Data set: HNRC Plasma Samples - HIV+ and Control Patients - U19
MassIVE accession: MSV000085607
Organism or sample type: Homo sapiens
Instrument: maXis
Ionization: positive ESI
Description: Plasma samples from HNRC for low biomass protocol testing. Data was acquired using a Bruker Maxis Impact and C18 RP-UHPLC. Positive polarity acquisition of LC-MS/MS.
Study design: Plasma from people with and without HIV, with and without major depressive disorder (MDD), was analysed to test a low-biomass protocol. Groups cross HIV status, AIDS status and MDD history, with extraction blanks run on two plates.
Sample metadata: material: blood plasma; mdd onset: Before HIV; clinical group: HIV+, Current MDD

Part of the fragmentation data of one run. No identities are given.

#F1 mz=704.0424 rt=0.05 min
strong (>30%): 644.0103
medium (5-30%): 602.0215 645.0098
weak (<5%): 582.0210 622.0244

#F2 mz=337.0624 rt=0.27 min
strong (>30%): 132.0040 146.0194 178.0083 203.0763 204.0250 279.0579 337.0612
medium (5-30%): 138.0531 160.0353 175.0456 221.0200 221.0493 221.0883 233.0521 247.0648 261.0475 289.0620 317.0575

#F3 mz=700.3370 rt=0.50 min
strong (>30%): 700.3392
medium (5-30%): 283.1437 311.1345 644.0115
weak (<5%): 158.0936 175.1182 216.1011 284.1397 302.1615 373.1775 382.1726 439.1939 602.0187 622.0272 682.3301

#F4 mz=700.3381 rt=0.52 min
strong (>30%): 644.0109 700.3362
medium (5-30%): 283.1403 302.1522 311.1361 439.1924 602.0236 622.0262
weak (<5%): 303.1468 355.1780 382.1727 645.0090

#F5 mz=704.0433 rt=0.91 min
strong (>30%): 644.0123
medium (5-30%): 84.0807 582.0120 602.0276 645.0121
weak (<5%): 603.0313

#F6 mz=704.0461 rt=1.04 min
strong (>30%): 644.0100
medium (5-30%): 602.0258 645.0161
weak (<5%): 540.6148

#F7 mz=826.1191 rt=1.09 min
strong (>30%): 188.0711 622.0288
medium (5-30%): 189.0737 205.0975 623.0316
weak (<5%): 146.0598 159.0925 206.1001 540.0073 624.0348

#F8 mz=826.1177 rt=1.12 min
strong (>30%): 188.0710 622.0283
medium (5-30%): 205.0982 623.0317
weak (<5%): 146.0604 189.0737 206.1019 540.0056 624.0349

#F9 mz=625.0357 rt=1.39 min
strong (>30%): 622.0285
medium (5-30%): 540.0062 623.0315
weak (<5%): 331.9545 393.9702 413.9785 415.9740 455.9878 475.9940 477.9895 541.0095 558.0180

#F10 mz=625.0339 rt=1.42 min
strong (>30%): 622.0283
medium (5-30%): 540.0062 623.0316
weak (<5%): 331.9537 393.9721 413.9788 415.9728 455.9881 475.9932 477.9900 541.0088 558.0171

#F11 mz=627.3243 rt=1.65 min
strong (>30%): 624.0337
medium (5-30%): 542.0142 625.0372 627.3199
weak (<5%): 225.1246 270.9262 272.1394 289.9392 351.9704 395.9717 415.9829 416.9581 479.9989 540.0080 541.0151 543.0157 560.0114 623.0338

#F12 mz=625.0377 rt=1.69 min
strong (>30%): 622.0283
medium (5-30%): 540.0063 623.0316
weak (<5%): 331.9558 393.9719 413.9770 415.9727 455.9878 475.9938 477.9904 541.0103 558.0183

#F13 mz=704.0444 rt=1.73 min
strong (>30%): 644.0089
medium (5-30%): 84.0816 115.0404 602.0253 643.9201 645.0085

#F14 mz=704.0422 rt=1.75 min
strong (>30%): 644.0117
medium (5-30%): 602.0309 645.0117 646.0150
weak (<5%): 582.0142

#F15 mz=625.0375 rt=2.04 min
strong (>30%): 622.0292
medium (5-30%): 540.0063 623.0326
weak (<5%): 331.9543 351.9619 393.9718 413.9788 415.9744 455.9899 475.9958 477.9898 541.0098 558.0170

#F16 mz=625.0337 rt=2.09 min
strong (>30%): 622.0289
medium (5-30%): 540.0065 623.0320
weak (<5%): 331.9545 351.9608 393.9713 413.9783 415.9741 455.9880 475.9946 477.9906 541.0099 558.0171

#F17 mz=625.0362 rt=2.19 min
strong (>30%): 622.0288
medium (5-30%): 540.0069 623.0315
weak (<5%): 331.9548 393.9713 413.9777 415.9742 455.9879 475.9955 477.9897 541.0091 558.0173

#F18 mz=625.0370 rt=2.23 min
strong (>30%): 622.0291
medium (5-30%): 540.0064 623.0327
weak (<5%): 331.9549 351.9618 393.9716 413.9778 415.9727 455.9882 475.9946 477.9901 541.0096 558.0164

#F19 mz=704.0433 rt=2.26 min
strong (>30%): 644.0104
medium (5-30%): 602.0206 643.9572 645.0125 685.9734
weak (<5%): 84.9590

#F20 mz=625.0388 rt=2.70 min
strong (>30%): 622.0290
medium (5-30%): 540.0062 623.0316
weak (<5%): 331.9549 393.9712 413.9781 415.9741 455.9877 475.9952 477.9901 541.0098 558.0176

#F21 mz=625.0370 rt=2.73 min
strong (>30%): 622.0286
medium (5-30%): 540.0062 623.0313
weak (<5%): 331.9551 393.9720 413.9771 415.9726 455.9889 475.9945 477.9902 541.0078 558.0175

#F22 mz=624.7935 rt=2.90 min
strong (>30%): 622.0287
medium (5-30%): 540.0070 623.0312
weak (<5%): 331.9553 393.9729 413.9767 415.9734 455.9870 475.9953 477.9902 541.0087 558.0179

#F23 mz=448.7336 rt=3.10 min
strong (>30%): 225.0985 296.1361
medium (5-30%): 84.0459 110.0725 133.0619 152.0847 167.0946 191.1181 197.1050 208.0729 213.0515 226.0999 230.0777 278.1249 297.1383 409.2229 410.2165 426.2506

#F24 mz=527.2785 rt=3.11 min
strong (>30%): 110.0720 197.1029 208.0748 225.0992 289.1614 296.1362
medium (5-30%): 152.0808 166.0627 167.0937 175.1209 179.0964 209.1029 226.1031 255.1036 272.1347 290.1630 370.1353 404.1930

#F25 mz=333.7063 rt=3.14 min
strong (>30%): 110.0721 178.1349
medium (5-30%): 83.0619 86.0987 111.0734 112.0877 130.9982 143.1198 158.0949 159.1148 171.1147 175.1185 179.1397 223.1553 229.1281 230.1367 273.1201 316.1483

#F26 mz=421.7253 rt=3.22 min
strong (>30%): 110.0723 136.0759 223.1561 251.1509 290.1619 308.1726
medium (5-30%): 111.0731 137.0800 138.0674 147.1144 178.1348 224.1595 252.1532 262.1659 291.1641 309.1767 393.2595
weak (<5%): 119.0520

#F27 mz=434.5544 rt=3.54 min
strong (>30%): 86.0954 136.0741 157.0601 175.1199 226.1517 239.1136 265.1659 287.1524 288.1579 352.1968
medium (5-30%): 106.0518 133.0850 193.0906 195.0874 254.1551 304.1749 350.1869 353.1951

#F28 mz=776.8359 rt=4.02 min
strong (>30%): 175.1198 240.1335 246.1575 333.1877 480.2545 497.2004 684.3459
medium (5-30%): 230.0774 268.1292 316.1669 337.1529 344.1187 382.1712 481.2607 627.3276 685.3528 741.2711 768.3240

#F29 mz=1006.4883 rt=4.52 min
strong (>30%): 263.1415 395.2296 808.8738 809.3795 1006.4885
medium (5-30%): 86.0959 110.0734 155.0811 264.1435 310.1407 367.2372 464.2104 563.2799 664.8168 677.8197 731.8403 732.3497 809.8847

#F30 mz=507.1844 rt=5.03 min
strong (>30%): 425.1296 443.1404
medium (5-30%): 136.9231 154.9325 172.9434 190.9561 213.9700 232.9771 327.1628 343.1376 345.1750 363.1862 407.1222 408.1314 426.1329 444.1426 445.1402 461.1490

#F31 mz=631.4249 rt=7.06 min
strong (>30%): 317.1792 335.1905 353.2009
medium (5-30%): 318.1825 336.1925 354.2046 595.4014
weak (<5%): 319.2242 337.1971 337.2326 339.1866 355.2067 357.1853 371.2123 596.4038

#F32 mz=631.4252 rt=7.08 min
strong (>30%): 317.1795 335.1906 353.2013
medium (5-30%): 318.1853 336.1956 354.2048
weak (<5%): 319.1798 319.2254 321.1725 335.1453 337.1949 337.2350 338.1902 339.1821 355.2066 371.2141 595.4039

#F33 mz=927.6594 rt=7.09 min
strong (>30%): 317.1807 335.1903 353.2019 595.4039
medium (5-30%): 318.1811 336.1960 354.2074 371.2099 596.4099 597.4048 613.4143 614.4139 631.4233 632.4224
weak (<5%): 337.2003 339.1951 341.2043 633.4227

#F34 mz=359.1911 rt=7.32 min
strong (>30%): 341.1795 359.1902
medium (5-30%): 191.0391 209.0486 215.0637 227.0585 342.1823
weak (<5%): 110.9748 132.9966 179.0383 183.0310 189.0220 201.0440 207.0359 247.0640 283.1701 339.1760 343.1828

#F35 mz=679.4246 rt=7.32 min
strong (>30%): 341.1799 359.1904
medium (5-30%): 342.1835 360.1931 361.2017 377.1997
weak (<5%): 343.1854 343.2260 357.1578 363.1886 365.1798 365.2089 367.2247 378.2056 379.2099

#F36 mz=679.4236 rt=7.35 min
strong (>30%): 341.1796 359.1898
medium (5-30%): 342.1831 343.1943 360.1928 361.2053 367.2246 377.1996 378.2043 379.2165
weak (<5%): 209.0784 317.2134 357.1543 357.2007 362.2093 365.1934 366.1812 380.2165

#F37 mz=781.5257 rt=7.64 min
strong (>30%): 781.5286

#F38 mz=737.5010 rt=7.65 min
strong (>30%): 737.5004
weak (<5%): 306.8529 644.0017

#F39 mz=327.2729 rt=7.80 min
strong (>30%): 95.0149 186.2218
medium (5-30%): 77.0057

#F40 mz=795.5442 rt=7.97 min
strong (>30%): 795.5436
weak (<5%): 237.1107 428.8941

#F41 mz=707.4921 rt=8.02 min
strong (>30%): 707.4921
weak (<5%): 177.1178

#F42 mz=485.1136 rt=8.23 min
strong (>30%): 485.1124
medium (5-30%): 225.0615

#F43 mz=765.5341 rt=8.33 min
strong (>30%): 765.5349
weak (<5%): 763.0928

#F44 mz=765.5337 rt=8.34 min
strong (>30%): 765.5361

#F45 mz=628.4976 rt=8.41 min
strong (>30%): 133.0844 177.1158 295.1122 353.2656 415.2539 625.0401

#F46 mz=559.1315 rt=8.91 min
strong (>30%): 559.1309
medium (5-30%): 357.0681
weak (<5%): 82.9461 198.8600 223.0659 224.0643 225.0634 286.0123 288.0094 300.0671 301.0609 355.0690 356.0644 359.0687

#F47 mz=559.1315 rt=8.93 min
strong (>30%): 559.1313
medium (5-30%): 223.0636
weak (<5%): 184.8911 224.0627 225.0449 227.0384 281.0499 285.0179 287.0077 299.0612 300.0648 301.0592 302.0647 355.0674 356.0742 357.0685 358.0750

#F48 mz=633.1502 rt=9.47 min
strong (>30%): 633.1504
medium (5-30%): 355.0719 356.0732 357.0688 358.0647
weak (<5%): 223.0644 224.0636 225.0439 227.0385 285.0151 299.0578 300.0655 301.0619 359.0303 361.0330 372.1032 373.1018 431.0832

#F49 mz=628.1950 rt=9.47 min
strong (>30%): 223.0648 285.0114 299.0633 355.0710 356.0726
medium (5-30%): 73.0472 224.0642 225.0435 281.0536 286.0104 297.0809 300.0670 341.0173 357.0653 359.0307 371.1023 372.1038 429.0933

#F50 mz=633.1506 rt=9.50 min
strong (>30%): 633.1505
medium (5-30%): 223.0638 301.0604 355.0722 356.0717 357.0689
weak (<5%): 225.0629 227.0408 283.0479 285.0097 286.0093 287.0080 299.0646 302.0640 358.0680 359.0262 361.0322 373.0999

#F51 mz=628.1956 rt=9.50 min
strong (>30%): 223.0641 285.0114 299.0638 355.0708 356.0711
medium (5-30%): 224.0651 225.0446 266.9999 281.0520 286.0121 287.0103 300.0630 341.0169 357.0685 359.0289 360.0304 371.1019 429.0904

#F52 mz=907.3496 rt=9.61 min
strong (>30%): 907.3486
weak (<5%): 769.3152 886.3724 888.3723

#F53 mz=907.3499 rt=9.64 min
strong (>30%): 907.3506
weak (<5%): 284.8136 603.5325

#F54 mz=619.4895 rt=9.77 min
strong (>30%): 477.9902 540.0066 619.4907
medium (5-30%): 289.9475 331.9552 339.2526 340.2554 351.9611 393.9715 395.9650 413.9780 415.9756 455.9896 457.9853 475.9965 541.0114 558.0190 617.4763

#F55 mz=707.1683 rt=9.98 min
strong (>30%): 707.1684
medium (5-30%): 355.0706 356.0713 357.0698
weak (<5%): 223.0637 225.0460 281.0542 285.0115 287.0101 299.0649 300.0593 301.0598 358.0721 359.0288 360.0318 361.0304 373.1006 431.0863

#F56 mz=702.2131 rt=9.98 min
strong (>30%): 223.0638 299.0625 355.0705 356.0698 359.0286
medium (5-30%): 149.0461 225.0448 281.0519 285.0099 300.0624 341.0185 357.0685 360.0296 371.1022 372.1026 373.0922 429.0873 430.0874

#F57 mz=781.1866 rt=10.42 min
strong (>30%): 781.1873
medium (5-30%): 225.0430 299.0635 355.0713 356.0699 357.0714
weak (<5%): 149.0466 223.0666 224.0651 285.0086 300.0625 301.0596 358.0724 359.0330 361.0260 372.0984 373.1009 431.0869

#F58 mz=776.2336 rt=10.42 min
strong (>30%): 299.0619 355.0703 356.0711 359.0284
medium (5-30%): 149.0458 223.0643 281.0526 285.0121 300.0626 341.0192 357.0662 360.0305 361.0288 371.1010 372.1037 429.0894 430.0897 445.1196

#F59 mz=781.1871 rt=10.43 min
strong (>30%): 781.1870
medium (5-30%): 223.0659 299.0625 301.0599 355.0695 356.0714 357.0705 361.0283
weak (<5%): 285.0112 300.0640 358.0674 359.0286 360.0299 371.1014 372.1025 373.1000 429.0898 431.0858

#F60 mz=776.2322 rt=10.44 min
strong (>30%): 299.0632 355.0709 356.0722 359.0296 371.1013
medium (5-30%): 149.0456 223.0641 281.0522 285.0105 297.0830 300.0625 341.0191 357.0698 360.0292 372.1038 429.0891 430.0891 445.1209

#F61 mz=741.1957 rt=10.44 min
strong (>30%): 149.0462 167.0559 281.0504 299.0627 359.0289
medium (5-30%): 147.0669 221.0827 225.0446 239.0954 240.0978 285.0114 300.0651 301.0605 341.0174 355.0699 360.0298 361.0266 415.0368

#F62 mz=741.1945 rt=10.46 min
strong (>30%): 149.0459 239.0949 281.0512 299.0626 359.0287
medium (5-30%): 147.0674 167.0565 221.0867 225.0439 282.0521 285.0099 300.0648 341.0183 344.9777 355.0693 360.0284 361.0256 415.0360

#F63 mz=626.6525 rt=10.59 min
strong (>30%): 623.0301 624.0305
medium (5-30%): 190.9024 355.0687 371.1032 477.9853 478.9894 539.9980 541.0094 542.0064 559.0128 560.0202 622.0302 625.0337
weak (<5%): 223.0630 285.0137 351.9571 394.9666

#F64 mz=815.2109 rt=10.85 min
strong (>30%): 239.0958 299.0609 355.0704 356.0721
medium (5-30%): 147.0667 149.0458 167.0577 221.0852 225.0431 281.0536 285.0098 300.0605 341.0171 344.9772 357.0740 359.0291 360.0296 415.0378

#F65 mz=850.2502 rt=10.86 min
strong (>30%): 299.0627 355.0707 356.0720 359.0293 371.1021
medium (5-30%): 223.0647 281.0522 285.0106 297.0841 300.0628 341.0202 357.0682 360.0299 372.1015 373.0941 429.0894 430.0899 445.1198

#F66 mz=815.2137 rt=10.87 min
strong (>30%): 239.0970 299.0621 355.0700
medium (5-30%): 73.0474 147.0666 149.0454 167.0560 221.0849 225.0452 240.0976 281.0524 285.0110 300.0615 356.0723 357.0697 359.0303 360.0335 415.0372

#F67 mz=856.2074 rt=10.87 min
strong (>30%): 355.0706 356.0703 357.0687 856.2065
medium (5-30%): 223.0646 285.0112 299.0639 300.0648 301.0587 358.0690 359.0302 360.0282 361.0289 371.1024 372.1002 373.0984 374.1020 431.0860

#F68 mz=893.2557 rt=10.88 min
strong (>30%): 299.0623 355.0707 356.0716
medium (5-30%): 149.0463 167.0554 223.0648 239.0948 281.0521 285.0101 341.0199 357.0680 359.0286 360.0285 371.1017 372.1021 429.0902 430.0894 445.1200

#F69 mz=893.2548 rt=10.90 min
strong (>30%): 299.0636 355.0705 356.0718 429.0873
medium (5-30%): 223.0654 239.0959 281.0517 285.0110 300.0625 341.0214 357.0695 359.0309 360.0299 361.0239 371.1001 372.1044 415.0362 445.1198

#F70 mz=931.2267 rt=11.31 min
strong (>30%): 355.0698 356.0714 357.0681 929.2217 931.2247
medium (5-30%): 223.0657 285.0104 299.0630 300.0607 301.0600 358.0702 360.0325 361.0301 371.0996 372.1027 373.1014 429.0935 431.0898

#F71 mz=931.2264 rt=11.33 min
strong (>30%): 355.0718 356.0701 357.0682 929.2238 931.2233
medium (5-30%): 286.0103 300.0660 301.0590 358.0701 359.0295 359.0619 360.0302 361.0290 371.1004 372.1024 373.0997 431.0840 432.0855

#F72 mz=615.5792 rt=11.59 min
strong (>30%): 615.5778
medium (5-30%): 613.5529
weak (<5%): 80.9500 82.9428 132.9866 237.1059 251.1248 277.1408 323.1496 559.1298

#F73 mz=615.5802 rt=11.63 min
strong (>30%): 615.5802
medium (5-30%): 613.5508
weak (<5%): 147.0036 184.8882 184.9849 217.1240 251.1257 397.1974

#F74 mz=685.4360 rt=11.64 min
strong (>30%): 685.4362
